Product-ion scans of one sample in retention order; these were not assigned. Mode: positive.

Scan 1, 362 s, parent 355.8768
mz	Abundance
72.9840	66
74.0290	22
80.9310	23
91.0210	92
92.0290	26
143.1620	21
162.0040	31
202.1021	35
259.8330	44
260.9450	26
284.8810	55
285.9970	100
287.7531	79
327.9040	23

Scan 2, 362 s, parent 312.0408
mz	Abundance
72.9920	10
81.0180	15
86.1000	6
90.9751	42
164.1051	9
175.9950	100
221.1220	21
222.0650	53
225.1580	15
225.9850	20
239.1150	19
240.0121	53
264.1910	9
294.1781	7

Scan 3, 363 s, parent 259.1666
mz	Abundance
86.0130	25
101.1080	15
111.0100	14
129.0870	24
129.9660	13
142.1020	20
156.9890	22
158.9380	91
166.9500	46
182.9440	27
184.9780	30
191.0921	36
212.9260	52
215.0361	100

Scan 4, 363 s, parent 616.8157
mz	Abundance
82.9700	16
159.0230	18
216.8680	100
218.9900	73
227.1451	44
277.0360	31
314.9020	24
344.8910	66
354.9800	34
367.0710	24
383.0150	16
412.7220	34
481.1970	21
482.4800	17

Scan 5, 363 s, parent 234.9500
mz	Abundance
44.9571	4
56.9331	100
68.9560	4
81.0301	9
85.1091	4
90.9600	4
95.0300	8
102.0490	24
109.1420	4
112.1360	4
123.1130	21
179.0891	94
188.8680	4
217.1190	6

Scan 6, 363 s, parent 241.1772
mz	Abundance
81.0731	4
86.0670	47
100.9941	4
114.1420	21
122.9721	4
126.0220	52
158.0180	100
159.1370	4
159.9940	46
163.9700	20
176.0050	42
213.8980	15
215.9651	90
233.9790	15

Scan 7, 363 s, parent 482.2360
mz	Abundance
84.0000	8
141.9330	55
165.8651	10
184.1281	86
210.1560	16
216.1870	10
227.0461	8
277.9220	8
298.2030	100
328.2380	14
346.1450	7
414.0970	8
435.8260	7
464.1030	10

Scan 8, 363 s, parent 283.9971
mz	Abundance
55.9310	6
81.0990	4
84.0420	6
86.0560	4
89.0820	26
123.1340	7
142.0701	100
143.0461	98
144.9981	5
164.0501	2
202.2110	3
216.0631	2

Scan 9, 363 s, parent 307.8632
mz	Abundance
80.9550	21
91.0270	100
101.0340	36
159.1320	13
164.0630	17
173.0180	12
202.9560	14
213.7860	46
214.1760	22
230.7711	42
258.0120	53
258.7610	96
259.2531	16
276.1750	15

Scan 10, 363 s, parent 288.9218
mz	Abundance
64.9110	3
81.0751	4
87.8910	3
90.9471	100
98.9990	4
104.9770	2
148.1250	16
162.9691	2
166.0500	10
201.8951	2
220.9270	16

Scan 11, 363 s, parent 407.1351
mz	Abundance
80.9580	12
90.8830	16
102.0041	14
104.9541	9
135.0520	100
142.8991	9
203.0131	9
220.8920	13
226.7890	8
270.8940	74
289.0721	10
292.8460	21
310.9220	17
338.9490	20

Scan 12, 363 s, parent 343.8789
mz	Abundance
80.9411	29
86.0550	16
90.9040	43
102.1120	12
143.0241	10
144.0660	27
163.9880	22
202.0670	22
203.0081	100
217.8201	11
220.0681	25
221.0200	12
225.8410	33
248.8221	19

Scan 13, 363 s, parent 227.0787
mz	Abundance
54.9391	28
72.9820	5
83.0891	16
85.0060	3
90.9191	100

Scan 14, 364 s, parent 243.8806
mz	Abundance
54.9641	32
56.9971	18
80.9811	28
84.9400	69
102.0831	100
103.0790	33
123.1190	33
124.0551	16
159.9541	32
164.0580	70
202.0551	43
203.1360	14
215.9731	16
226.0031	26

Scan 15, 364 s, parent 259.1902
mz	Abundance
86.0191	19
129.0080	27
129.9680	15
136.9820	12
142.0511	15
156.9541	20
158.9210	98
166.9940	38
182.9500	20
184.9590	21
191.0130	14
212.9420	38
214.9621	100
230.9440	11

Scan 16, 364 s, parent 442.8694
mz	Abundance
90.9570	42
123.1050	15
149.0560	29
158.9090	25
167.0390	24
170.9691	47
221.0231	74
239.0950	100
248.9260	13
285.2740	18
299.0220	26
301.9720	14
335.7070	15
355.0831	13

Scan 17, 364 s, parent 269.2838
mz	Abundance
54.9170	35
56.9410	4
69.0251	2
71.0150	2
81.0470	4
83.0200	3
98.9710	100
189.0680	5

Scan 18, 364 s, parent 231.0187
mz	Abundance
81.0130	50
83.0260	34
85.0380	37
100.0010	28
104.9390	85
111.0141	30
123.0850	38
133.0430	38
156.9120	38
167.0150	38
174.8681	40
182.9580	33
203.1551	32
212.9700	100

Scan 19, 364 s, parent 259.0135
mz	Abundance
82.9380	12
90.9830	15
113.9260	15
119.1210	15
134.9350	100
147.0640	10
148.9510	23
159.9801	18
176.9240	11
200.9641	11
217.0880	10
219.0530	15
233.2110	12
243.1060	35

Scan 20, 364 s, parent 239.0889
mz	Abundance
56.9210	52
72.9361	34
80.9750	53
85.9990	45
91.0280	98
91.9651	27
98.9331	87
116.9451	61
156.1220	30
157.9371	51
213.9580	58
217.0701	27
221.8420	100
222.2210	98

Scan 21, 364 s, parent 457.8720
mz	Abundance
90.9670	100
123.1190	43
158.9910	73
208.9121	16
216.1751	13
225.9830	21
226.9200	14
246.0400	13
275.8760	77
321.8611	33
327.0951	12
368.3090	15
389.9531	39
407.9710	14

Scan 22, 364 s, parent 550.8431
mz	Abundance
91.0020	38
218.8781	30
221.0270	68
225.0170	18
226.9371	66
239.1131	44
240.0450	55
278.9190	49
288.9240	100
295.1311	24
300.1250	21
346.8510	23
370.0700	24
414.8481	21

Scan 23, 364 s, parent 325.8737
mz	Abundance
59.0570	47
80.9070	58
82.9550	38
158.9740	25
163.9050	34
185.1170	26
202.1900	26
203.0001	32
257.8260	73
258.1440	32
258.7350	96
275.7750	100
276.2331	29
298.1001	41

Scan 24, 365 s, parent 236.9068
mz	Abundance
56.9940	16
58.9380	21
88.9281	11
90.9670	100
95.0990	21
109.0270	10
149.0280	18
163.0001	10
169.9990	16
177.0830	14
191.1370	13
195.1081	12
209.0560	18
219.0170	27

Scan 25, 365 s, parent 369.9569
mz	Abundance
80.9380	22
90.9471	74
148.9860	92
149.9820	41
166.9821	76
168.0060	44
202.0150	14
217.8911	28
282.1050	26
299.1350	45
299.9970	100
301.9940	13
324.8990	12
328.1291	25

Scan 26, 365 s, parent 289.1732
mz	Abundance
90.9280	57
98.9900	7
148.0591	100
166.0121	63
220.9170	8

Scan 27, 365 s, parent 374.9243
mz	Abundance
80.8960	11
91.0190	100
99.0651	14
123.1631	11
158.8720	42
170.9171	58
234.0300	18
238.9420	23
249.0240	20
252.0271	11
254.8340	11
256.9350	10
270.8820	11
306.9820	13

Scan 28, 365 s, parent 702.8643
mz	Abundance
90.9460	5
158.9130	16
226.9070	100
295.0360	5
313.1260	4
362.9680	30
430.6560	6
431.0550	4
448.7731	3
460.7360	3
499.2570	3
516.6520	5
526.7580	3
584.7941	3

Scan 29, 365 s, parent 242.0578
mz	Abundance
86.0480	62
99.0201	6
101.0310	7
102.0130	6
114.0650	19
126.1090	58
157.9690	100
158.9440	7
159.9841	35
163.9181	7
175.8990	36
213.9980	23
216.0410	69
234.0150	12

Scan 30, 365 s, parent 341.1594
mz	Abundance
54.9501	25
72.9930	71
80.9330	7
83.0030	7
91.0431	87
99.0640	100
161.0140	6
164.8960	6
182.9111	7
205.0271	9
222.9941	7
244.8290	8
273.0420	32
325.0840	26

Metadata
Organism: Homo sapiens
MS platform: Orbitrap Eclipse
This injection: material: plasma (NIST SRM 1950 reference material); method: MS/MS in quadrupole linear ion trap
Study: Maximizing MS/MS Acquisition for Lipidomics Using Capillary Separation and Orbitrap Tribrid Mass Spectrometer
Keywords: lipidomics, nanoLC, tribrid instrument
